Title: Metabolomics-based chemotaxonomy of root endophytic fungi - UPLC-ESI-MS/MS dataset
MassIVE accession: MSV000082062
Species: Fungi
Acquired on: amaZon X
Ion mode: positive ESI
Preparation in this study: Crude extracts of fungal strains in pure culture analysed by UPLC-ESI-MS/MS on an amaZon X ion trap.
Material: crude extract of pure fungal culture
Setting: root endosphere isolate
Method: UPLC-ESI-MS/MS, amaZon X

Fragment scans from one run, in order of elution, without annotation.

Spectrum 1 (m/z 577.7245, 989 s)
223.0530  1292;
235.8027  1208;
236.8969  1791;
270.1959  2527;
277.9928  1792;
298.9908  1458;
323.9595  1277;
368.9924  1823;
403.0786  1603;
437.0854  1453;
447.0536  4314;
456.3964  1312;
473.2121  2094;
493.0532  1720;
498.0853  1340;
557.7927  1946;
558.3721  2644;
559.0576  3506;
560.0906  4783;
560.2692  1220;
575.0853  2030;
575.3585  10000

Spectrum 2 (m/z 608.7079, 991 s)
185.0720  10000;
211.1782  1442;
226.8657  1456;
255.0957  3496;
256.1584  1367;
283.0541  1483;
314.9909  1375;
324.1473  6177;
348.8035  1925;
354.8813  2416;
434.8971  2499;
436.2410  2350;
448.1715  4094;
457.1783  4055;
507.4281  1332;
549.4282  1798;
551.3168  1412;
566.4335  1165;
589.2743  1843;
591.3703  1326;
606.2487  2576;
606.4983  2617

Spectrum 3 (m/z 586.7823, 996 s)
272.9592  183;
297.1781  244;
321.0945  229;
321.2677  169;
334.9057  441;
336.2404  173;
370.1169  197;
370.9959  760;
371.1351  195;
372.0639  462;
375.2730  202;
399.2021  460;
404.9285  223;
473.3121  167;
474.1854  7920;
475.2201  2952;
530.2449  10000;
531.2874  1979;
539.1482  307;
565.3657  208;
568.3695  249;
569.4321  345

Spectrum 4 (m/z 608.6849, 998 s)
185.0892  6958;
226.8743  5337;
257.1859  3240;
264.7103  5312;
368.3971  4026;
386.1482  3320;
405.0843  3320;
428.2718  2947;
439.9290  3140;
442.8656  3259;
476.1470  3965;
524.4279  5825;
524.6295  4666;
525.0154  4841;
527.6782  6089;
541.4633  7036;
550.3007  4102;
551.2021  10000;
578.2412  4270;
589.2498  7119;
589.6520  3691;
606.3759  4504

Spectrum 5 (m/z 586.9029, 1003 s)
263.9279  508;
270.0220  1025;
281.0911  1777;
311.0840  481;
321.1486  470;
328.9590  446;
342.1788  831;
358.7406  792;
369.1469  418;
371.0790  2235;
371.9869  1241;
421.2408  553;
440.2717  504;
458.8346  525;
474.1303  2695;
475.1750  2372;
530.2330  10000;
531.2747  1772;
533.6155  542;
539.6160  785;
558.1467  456;
569.2401  554

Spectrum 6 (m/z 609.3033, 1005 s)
280.0651  4109;
300.0842  5654;
327.0786  4392;
354.8350  10000;
355.3066  4053;
357.0528  3938;
372.8340  3140;
376.9909  3901;
419.0533  3108;
443.1049  4053;
446.9276  3022;
454.0533  5786;
479.2750  5337;
519.1467  4148;
535.0217  5913;
548.1877  3335;
571.3348  5537;
589.5232  7349;
590.2915  3787;
591.2029  3867;
591.4649  4226;
592.5529  4851

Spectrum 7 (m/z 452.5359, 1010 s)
132.9738  9570;
134.1483  5151;
135.0529  10000;
145.1156  5244;
175.0059  3047;
178.2119  2847;
186.9272  2484;
192.0842  5708;
201.0527  3772;
203.0531  7217;
212.0215  2615;
213.0527  2954;
215.0531  2947;
227.9914  4761;
234.1472  8169;
245.9280  4075;
283.1779  2854;
317.1470  7007;
326.2089  2542;
433.1468  2896;
434.8552  5254;
435.1469  3713

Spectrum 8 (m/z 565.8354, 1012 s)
198.9284  6006;
209.0847  2983;
209.9280  3091;
260.1468  2996;
283.0907  4031;
306.9595  4404;
310.0919  5347;
324.0843  4963;
325.1780  4492;
335.8974  8413;
360.0844  4065;
382.9596  3735;
390.2051  10000;
421.3331  4241;
429.2659  4524;
435.9903  4897;
466.2092  7148;
503.2404  2690;
505.2716  2651;
546.1479  6128;
547.1324  4326;
548.2632  6650

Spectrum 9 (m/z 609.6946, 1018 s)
226.8944  10000;
227.8652  1918;
228.9156  6162;
229.9281  7412;
255.1464  2051;
297.0226  2078;
305.7107  2559;
364.9596  3396;
367.0229  3843;
367.2776  4209;
453.2860  3303;
464.1155  7407;
495.2092  3044;
519.2090  2097;
545.6158  2423;
551.1466  2515;
563.4282  2382;
564.3655  2208;
580.1780  2053;
591.3197  8486;
592.1780  6958;
592.6061  7793

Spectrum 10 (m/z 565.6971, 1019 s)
223.1155  7949;
242.2405  4023;
261.1471  2854;
262.0538  1879;
267.1577  10000;
312.3415  4817;
315.9907  5679;
323.1154  4092;
355.1466  2183;
394.7719  4417;
419.1466  3359;
424.2405  3259;
464.1781  3916;
496.1151  5601;
498.9602  2499;
503.1833  2764;
504.1479  3403;
512.1475  4934;
520.4899  2551;
546.2994  2588;
546.9938  5923;
547.4620  3159

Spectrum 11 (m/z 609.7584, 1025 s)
208.9908  6836;
226.9122  10000;
228.9559  5063;
270.1176  3567;
276.9390  8623;
295.7407  4084;
303.8029  3154;
354.8404  8130;
381.1469  9702;
403.0533  3267;
436.3969  6694;
444.9333  9219;
446.0217  3408;
482.9904  5996;
510.8046  4377;
519.2683  9263;
519.4198  3135;
546.4636  4019;
547.4188  6162;
591.3425  4619;
591.5718  7788;
592.4977  4612

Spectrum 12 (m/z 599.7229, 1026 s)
172.9594  3621;
177.0459  3369;
282.1468  4431;
307.0529  5938;
309.1458  3259;
327.0536  10000;
347.0635  5273;
371.0500  2639;
414.7092  3184;
440.0530  3313;
467.2439  3291;
508.6155  6406;
515.0254  7109;
515.6791  2747;
523.1782  3198;
533.1149  2625;
543.3688  2505;
552.3914  7368;
569.1785  2576;
571.8655  5464;
580.3646  4604;
581.3210  7485
